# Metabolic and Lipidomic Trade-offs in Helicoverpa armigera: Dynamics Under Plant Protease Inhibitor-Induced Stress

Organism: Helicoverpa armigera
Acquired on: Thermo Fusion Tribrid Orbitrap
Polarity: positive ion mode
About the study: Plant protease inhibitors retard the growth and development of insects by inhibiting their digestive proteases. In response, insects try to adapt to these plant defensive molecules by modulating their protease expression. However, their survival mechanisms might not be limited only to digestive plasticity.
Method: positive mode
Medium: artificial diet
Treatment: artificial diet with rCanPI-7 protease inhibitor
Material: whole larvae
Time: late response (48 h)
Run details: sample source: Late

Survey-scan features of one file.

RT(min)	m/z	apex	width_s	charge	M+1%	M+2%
6.95	629.4736	1.5e5	21	1	37	-
6.95	664.3803	1.2e5	38	-	-	-
6.95	647.3540	1.2e5	17	1	49	-
6.95	544.3343	1.1e5	26	-	-	-
6.95	971.5792	1.1e5	11	1	56	-
6.95	689.4925	1.0e5	30	1	54	-
6.95	365.1029	9.9e4	32	-	-	-
6.95	521.3400	9.4e4	52	-	-	-
6.95	611.4631	9.2e4	15	-	-	-
6.95	645.4672	9.1e4	26	-	-	-
6.95	428.3818	8.4e4	56	-	-	-
6.95	373.2299	8.0e4	17	-	-	-
6.95	312.3238	7.1e4	15	-	-	-
6.95	684.5372	7.0e4	47	-	-	-
6.98	500.4640	4.9e5	13	1	31	-
6.98	522.3520	2.2e5	53	-	-	-
6.98	385.3479	1.4e5	67	-	-	-
6.98	603.3466	8.8e4	9	-	-	-
7.01	426.4640	1.6e5	11	1	33	-
7.01	356.3135	1.1e5	13	-	-	-
7.01	988.7087	8.1e4	17	1	54	-
7.04	722.4929	1.1e6	17	2	82	-
7.04	915.4966	6.7e5	11	1	54	21
7.04	782.5577	5.1e5	15	1	50	10
7.04	984.6769	4.3e5	17	-	-	-
7.04	830.6149	4.0e5	11	1	45	12
7.04	921.5779	2.5e5	9	1	47	-
7.04	457.2841	1.5e5	13	-	-	-
7.04	921.5050	1.3e5	11	1	54	-
7.04	786.5234	1.2e5	25	1	32	-
7.04	923.6034	7.3e4	13	-	-	-
7.07	700.4798	9.3e5	19	2	77	-
7.07	940.6511	3.4e5	20	1	57	-
7.10	883.5279	5.4e5	13	1	61	20
7.10	892.5519	5.2e5	13	1	63	-
7.10	897.5072	4.1e5	13	1	59	-
7.10	786.5891	3.5e5	13	1	40	12
7.10	738.5318	2.2e5	15	-	-	-
7.10	379.2453	1.9e5	36	1	24	-
7.10	651.4904	1.4e5	13	1	48	-
7.10	913.4811	9.9e4	13	1	53	-
7.13	878.5725	1.3e6	15	1	58	17
7.13	838.5520	1.1e6	13	1	45	13
7.13	365.3389	7.2e5	15	1	35	-
7.13	678.4670	6.9e5	20	2	82	-
7.13	405.3312	4.9e5	13	1	25	-
7.13	944.6827	1.3e5	17	1	57	-
7.13	965.6413	1.2e5	7	-	-	-
7.13	434.3396	1.2e5	17	-	-	-
7.13	347.3284	1.2e5	13	-	-	-
7.13	554.5108	9.3e4	22	-	-	-
7.13	673.4729	7.6e4	7	-	-	-
7.13	962.6268	6.8e4	22	1	69	-
7.16	455.2895	1.2e6	11	1	29	-
7.16	483.2711	2.1e5	17	1	25	-
7.16	461.3707	1.8e5	9	1	26	-
7.16	407.3644	1.2e5	22	1	36	-
7.16	855.6422	9.1e4	7	-	-	-
7.16	633.4666	9.1e4	28	-	-	-
7.16	425.3752	8.5e4	17	-	-	-
7.16	719.5144	7.0e4	11	-	-	-
7.20	462.3909	1.1e6	11	1	36	7
7.20	384.3445	5.6e5	97	-	-	-
7.20	299.2712	4.8e5	11	1	19	-
7.20	271.2401	4.6e5	15	1	16	-
7.20	283.2400	4.2e5	11	1	17	-
7.20	257.2246	4.0e5	13	1	26	-
7.20	507.3024	4.0e5	9	1	34	-
7.20	742.5632	2.9e5	13	1	47	-
7.20	629.4350	2.7e5	19	1	48	-
7.20	275.2350	2.6e5	11	1	16	-
7.20	310.3083	2.5e5	17	-	-	-
7.20	329.3180	2.2e5	15	-	-	-
7.20	617.4720	2.0e5	15	1	36	-
7.20	269.2245	1.9e5	11	-	-	-
7.20	577.4794	1.8e5	26	-	-	-
7.20	301.2504	1.8e5	11	-	-	-
7.20	456.4190	1.7e5	13	-	-	-
7.20	261.2195	1.6e5	11	-	-	-
7.20	954.6242	1.3e5	13	1	45	-
7.20	297.2555	1.2e5	9	-	-	-
7.20	289.2505	1.2e5	11	-	-	-
7.20	739.5349	1.2e5	15	-	-	-
7.20	259.2402	1.2e5	13	-	-	-
7.20	694.5055	1.2e5	15	-	-	-
7.20	229.1935	1.2e5	11	-	-	-
7.20	651.4170	1.2e5	9	-	-	-
7.20	313.2868	1.0e5	13	-	-	-
7.20	816.5118	1.0e5	32	-	-	-
7.20	231.2091	9.7e4	11	-	-	-
7.20	273.2193	9.5e4	11	-	-	-
7.20	330.3214	9.4e4	11	-	-	-
7.20	255.2089	9.4e4	13	-	-	-
7.20	643.4505	8.9e4	50	-	-	-
7.20	701.5036	8.6e4	11	-	-	-
7.20	702.5083	8.4e4	9	-	-	-
7.20	595.4298	8.1e4	19	-	-	-
7.20	327.3023	7.9e4	15	-	-	-
7.20	488.8692	7.4e4	72	-	-	-
7.20	448.3752	7.4e4	22	-	-	-
7.20	320.2853	6.7e4	26	-	-	-
7.23	966.6240	7.6e5	11	1	53	23
7.23	656.4538	6.6e5	19	2	81	-
7.23	971.5797	4.2e5	9	1	56	21
7.23	818.5264	2.7e5	15	1	54	16
7.23	525.2951	2.6e5	13	-	-	-
7.23	558.4332	2.0e5	13	1	30	68
7.23	593.2823	1.1e5	17	-	-	-
7.23	357.3259	1.0e5	13	-	-	-
7.23	699.4874	9.5e4	11	-	-	-
7.23	243.2090	8.7e4	13	-	-	-
7.26	698.5367	3.0e5	11	1	37	-
7.26	896.6250	2.8e5	19	1	47	-
7.26	456.4553	7.3e4	26	-	-	-
7.29	796.5441	9.8e5	19	1	51	-
7.29	634.4408	5.4e5	19	2	62	-
7.29	478.4199	5.1e5	11	1	33	-
7.29	624.4795	3.8e5	32	1	45	-
7.29	677.5055	2.9e5	13	1	42	-
7.29	723.5474	2.2e5	15	1	45	-
7.29	900.6565	1.4e5	13	1	70	-
7.29	902.3894	1.2e5	9	1	44	-
7.29	693.5009	8.4e4	15	-	-	-
7.29	637.4642	7.0e4	11	-	-	-
7.29	802.0407	6.7e4	13	-	-	-
7.32	739.6012	9.3e5	15	1	47	-
7.32	653.3406	8.8e5	11	1	41	9
7.32	794.5281	6.6e5	19	1	46	-
7.32	669.3149	1.5e5	9	1	53	-
7.32	1086.7902	1.5e5	13	1	75	-
7.32	443.2651	1.3e5	15	-	-	-
7.32	779.5243	7.6e4	26	2	74	-
7.32	754.5419	7.5e4	24	1	63	-
7.35	631.3589	9.9e5	15	1	42	13
7.35	638.4950	3.7e5	41	1	43	-
7.35	341.3026	2.9e5	17	1	26	-
7.35	511.2520	1.1e5	15	-	-	-
7.35	899.4995	8.4e4	20	1	43	-
7.35	752.4817	8.1e4	19	-	-	-
7.35	578.4823	7.2e4	24	-	-	-
7.38	676.4164	5.8e5	15	1	50	9
7.38	359.3129	3.8e5	17	1	25	-
7.38	654.5107	2.1e5	13	1	37	-
7.38	756.5577	1.9e5	15	-	-	-
7.38	397.2687	1.4e5	17	-	-	-
7.38	761.5131	1.1e5	26	1	49	-
7.38	437.3383	1.0e5	15	-	-	-
7.38	675.3959	9.3e4	17	1	49	-
7.38	697.5318	8.9e4	28	-	-	-
7.38	648.3598	8.2e4	13	-	-	-
7.38	828.5317	6.7e4	35	-	-	-
7.41	790.5545	7.1e5	28	1	48	-
7.41	806.5491	4.4e5	17	1	50	-
7.41	612.4278	3.9e5	19	2	68	-
7.41	449.2819	3.7e5	20	1	28	-
7.41	852.5989	1.8e5	17	1	56	-
7.41	647.4485	1.7e5	15	2	59	-
7.41	748.5076	1.4e5	26	-	-	-
7.41	376.3395	1.1e5	15	-	-	-
7.41	593.4741	1.1e5	35	-	-	-
7.41	593.4383	1.1e5	13	2	47	-
7.41	842.5863	6.8e4	26	1	70	-
7.44	832.5645	1.4e6	19	1	53	15
7.44	774.5235	2.4e5	35	1	39	-
7.44	780.5493	2.0e5	15	1	60	-
7.44	590.4149	1.9e5	17	2	64	-
7.44	856.6301	1.4e5	15	1	49	-
7.44	778.4837	1.2e5	11	1	58	-
7.44	757.5142	7.0e4	19	2	72	-
7.47	670.5211	5.0e5	24	1	41	-
7.47	948.6135	2.4e5	11	1	62	-
7.47	686.5156	2.0e5	26	-	-	-
7.47	610.4852	2.0e5	13	1	45	-
7.47	358.3061	1.5e5	9	-	-	-
7.47	576.3234	1.1e5	13	-	-	-
7.47	482.4535	9.0e4	35	-	-	-
7.47	682.5211	7.2e4	22	-	-	-
7.51	725.5031	4.2e5	15	1	58	-
7.51	625.4356	3.7e5	15	2	72	-
7.51	336.3237	2.8e5	20	1	23	-
7.51	953.5690	1.1e5	15	1	63	-
7.51	790.5184	8.7e4	19	1	43	-
7.51	414.3550	8.7e4	13	-	-	-
7.51	747.4842	8.7e4	11	-	-	-
7.51	549.4123	8.1e4	9	2	57	-
7.51	808.5734	6.8e4	17	-	-	-
7.54	854.5465	2.3e5	19	1	46	16
7.54	691.4722	8.6e4	20	-	-	-
7.54	890.5991	7.3e4	19	2	128	-
7.57	603.4227	6.8e5	13	2	72	-
7.57	590.5106	2.5e5	13	1	42	-
7.57	675.4761	2.0e5	24	1	40	-
7.57	566.4591	1.6e5	13	1	36	-
7.57	527.3995	8.3e4	7	2	52	-
7.57	559.4688	6.6e4	15	-	-	-
7.60	615.4557	4.3e5	15	-	-	-
7.60	788.5389	3.5e5	19	1	53	-
7.60	868.5862	1.4e5	17	2	116	-
7.60	820.5422	1.3e5	21	-	-	-
7.60	1188.8124	1.3e5	17	1	68	37
